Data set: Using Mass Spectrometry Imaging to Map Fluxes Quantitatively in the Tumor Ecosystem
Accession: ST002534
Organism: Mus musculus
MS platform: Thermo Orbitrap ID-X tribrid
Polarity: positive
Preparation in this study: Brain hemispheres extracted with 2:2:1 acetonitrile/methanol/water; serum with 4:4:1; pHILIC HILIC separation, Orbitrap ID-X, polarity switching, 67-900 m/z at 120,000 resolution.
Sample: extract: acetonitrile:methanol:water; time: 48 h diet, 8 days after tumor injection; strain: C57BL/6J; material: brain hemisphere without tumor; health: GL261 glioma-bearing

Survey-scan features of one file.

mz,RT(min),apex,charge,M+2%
81.045,0.59,2.0e5,-,-
91.029,0.59,2.0e5,1,-
212.095,0.62,4.4e5,1,3
79.042,0.65,1.4e5,-,-
772.580,0.65,1.0e5,-,-
790.559,0.68,2.7e5,1,-
788.544,0.68,1.6e5,1,-
92.949,0.68,1.2e5,-,-
836.543,0.71,3.3e6,1,18
748.528,0.74,1.3e6,1,-
680.481,0.74,4.7e5,1,-
488.395,0.74,4.3e5,1,-
728.559,0.74,3.0e5,1,-
663.454,0.74,2.8e5,1,-
725.531,0.74,2.6e5,-,-
740.523,0.74,2.1e5,1,-
544.457,0.74,1.8e5,-,-
564.535,0.74,1.8e5,-,-
812.543,0.74,1.5e5,1,-
566.551,0.74,1.5e5,-,-
826.654,0.74,1.4e5,-,-
702.543,0.74,1.3e5,-,-
820.586,0.74,1.0e5,1,-
812.654,0.74,8.1e4,-,-
427.378,0.76,1.9e7,1,4
444.405,0.76,8.4e6,1,3
810.601,0.76,6.3e6,1,19
806.570,0.76,4.4e6,1,-
834.601,0.76,3.2e6,1,19
792.554,0.76,2.6e6,1,21
809.582,0.76,1.5e6,1,-
832.585,0.76,1.4e6,1,-
813.611,0.76,1.3e6,1,21
768.554,0.76,1.3e6,1,20
776.559,0.76,1.3e6,1,25
772.625,0.76,1.1e6,-,-
315.253,0.76,6.5e5,1,-
837.611,0.76,6.4e5,1,-
764.523,0.76,6.2e5,1,-
752.559,0.76,6.1e5,1,9
516.426,0.76,5.4e5,1,-
760.555,0.76,4.9e5,1,-
774.543,0.76,4.8e5,1,-
173.477,0.76,4.6e5,-,-
203.128,0.76,4.0e5,-,-
767.534,0.76,3.9e5,1,-
819.613,0.76,3.7e5,-,-
779.649,0.76,3.3e5,1,16
817.606,0.76,3.3e5,-,-
822.623,0.76,3.2e5,1,-
724.528,0.76,2.8e5,-,-
816.603,0.76,2.6e5,-,-
744.554,0.76,2.3e5,1,-
90.066,0.76,2.1e5,-,-
751.627,0.76,2.0e5,1,55
790.538,0.76,1.9e5,1,-
746.570,0.76,1.9e5,1,-
780.590,0.76,1.9e5,1,-
796.585,0.76,1.7e5,1,-
854.569,0.76,1.6e5,1,-
84.844,0.76,1.5e5,-,-
878.569,0.76,1.5e5,1,-
185.117,0.76,1.4e5,-,-
730.575,0.76,1.4e5,1,-
455.409,0.76,1.3e5,-,-
89.619,0.76,1.2e5,-,-
740.589,0.76,1.2e5,1,96
823.645,0.76,1.0e5,-,-
90.178,0.76,9.7e4,-,-
92.733,0.76,8.9e4,-,-
106.844,0.76,8.5e4,-,-
780.553,0.76,8.2e4,-,-
822.641,0.76,8.1e4,-,-
760.585,0.79,2.5e7,1,12
734.570,0.79,9.3e6,1,11
788.616,0.79,5.9e6,1,14
782.570,0.79,5.3e6,1,15
763.596,0.79,4.5e6,1,18
786.601,0.79,2.4e6,1,3
785.580,0.79,1.4e6,1,13
774.632,0.79,1.2e6,-,-
84.509,0.79,1.1e6,-,-
758.570,0.79,1.1e6,1,89
773.629,0.79,1.1e6,-,-
775.636,0.79,9.6e5,1,65
737.580,0.79,9.2e5,1,12
771.622,0.79,8.7e5,-,-
770.619,0.79,7.6e5,-,-
769.615,0.79,6.6e5,-,-
746.607,0.79,5.9e5,-,-
768.612,0.79,4.7e5,-,-
795.613,0.79,4.7e5,1,62
84.621,0.79,4.6e5,-,-
464.358,0.79,3.9e5,1,-
821.620,0.79,3.7e5,-,-
81.618,0.79,3.7e5,-,-
818.610,0.79,3.7e5,-,-
820.617,0.79,3.3e5,-,-
793.606,0.79,2.9e5,-,-
838.632,0.79,2.8e5,1,29
745.606,0.79,2.3e5,-,-
792.603,0.79,2.1e5,-,-
744.603,0.79,1.9e5,-,-
86.952,0.79,1.8e5,-,-
87.624,0.79,1.8e5,-,-
791.600,0.79,1.8e5,-,-
870.775,0.79,1.7e5,-,-
814.595,0.79,1.4e5,-,-
718.575,0.79,1.4e5,1,-
814.633,0.79,1.2e5,-,-
824.649,0.79,1.2e5,1,-
470.254,0.79,1.1e5,-,-
139.112,0.79,1.0e5,-,-
720.590,0.79,9.2e4,-,-
84.732,0.79,9.2e4,-,-
87.063,0.79,8.4e4,-,-
732.554,0.82,1.4e6,1,20
747.612,0.82,4.8e5,-,-
794.609,0.82,4.3e5,-,-
748.617,0.82,3.7e5,1,59
706.539,0.82,3.4e5,1,11
798.623,0.82,2.7e5,1,-
774.601,0.82,2.2e5,1,-
113.059,0.82,2.2e5,-,-
743.600,0.82,1.6e5,-,-
570.283,0.82,1.3e5,-,-
81.730,0.82,1.2e5,-,-
720.554,0.82,1.0e5,-,-
190.146,0.82,8.7e4,-,-
84.510,0.82,8.5e4,-,-
267.172,0.84,8.9e4,-,-
731.607,0.87,1.0e6,1,13
415.203,0.87,1.1e5,-,-
348.202,0.87,1.1e5,-,-
415.212,0.90,2.0e6,1,5
432.238,0.90,1.1e6,1,4
729.591,0.90,4.8e5,1,-
113.060,0.90,3.9e5,1,-
247.154,0.90,3.2e5,-,-
816.647,0.90,8.1e4,-,-
251.185,0.93,3.5e5,1,-
473.265,0.93,1.9e5,1,-
217.107,0.93,1.5e5,-,-
119.086,0.93,1.3e5,-,-
228.196,0.93,1.0e5,-,-
309.227,0.93,9.5e4,-,-
571.350,0.93,9.4e4,-,-
426.358,0.96,5.1e5,1,17
485.431,0.96,3.4e5,1,-
526.293,0.96,3.1e5,1,9
448.342,0.96,2.7e5,1,-
502.293,0.96,1.9e5,1,-
568.340,0.96,1.8e5,1,-
122.096,0.96,1.6e5,-,-
91.029,0.96,1.2e5,-,-
476.307,0.96,9.1e4,-,-
480.308,0.96,9.1e4,-,-
193.143,0.98,5.2e6,1,1
117.091,0.98,1.3e6,-,-
522.356,0.98,8.2e5,1,6
524.371,0.98,6.5e5,1,11
400.342,0.98,4.3e5,1,9
544.340,0.98,2.9e5,1,-
117.090,0.98,2.8e5,-,-
525.365,0.98,2.8e5,1,-
175.133,0.98,2.3e5,-,-
210.170,0.98,2.0e5,-,-
482.324,0.98,1.6e5,1,-
209.138,0.98,1.6e5,-,-
215.125,0.98,1.3e5,-,-
508.380,0.98,1.1e5,-,-
529.303,0.98,1.0e5,-,-
115.075,0.98,1.0e5,-,-
547.350,0.98,9.9e4,-,-
388.254,0.98,9.5e4,-,-
496.340,1.01,2.1e6,1,6
499.350,1.01,4.6e5,1,-
372.311,1.01,2.7e5,1,-
398.326,1.01,1.4e5,-,-
79.042,1.01,1.2e5,-,-
344.228,1.01,1.0e5,-,-
509.384,1.01,1.0e5,-,-
510.387,1.01,1.0e5,-,-
527.381,1.01,8.9e4,1,-
507.377,1.01,8.2e4,-,-
239.149,1.04,2.3e6,1,-
173.478,1.04,2.7e5,-,-
283.175,1.04,2.4e5,-,-
496.329,1.04,1.1e5,-,-
195.120,1.07,1.4e6,-,-
151.095,1.07,2.1e5,-,-
212.094,1.07,1.8e5,-,-
114.091,1.10,1.8e6,1,-
194.084,1.10,1.4e5,-,-
91.029,1.10,9.3e4,-,-
144.982,1.13,4.5e5,-,-
114.090,1.13,3.0e5,-,-
104.071,1.13,1.2e5,-,-
80.049,1.13,9.5e4,-,-
235.913,1.13,8.7e4,-,-
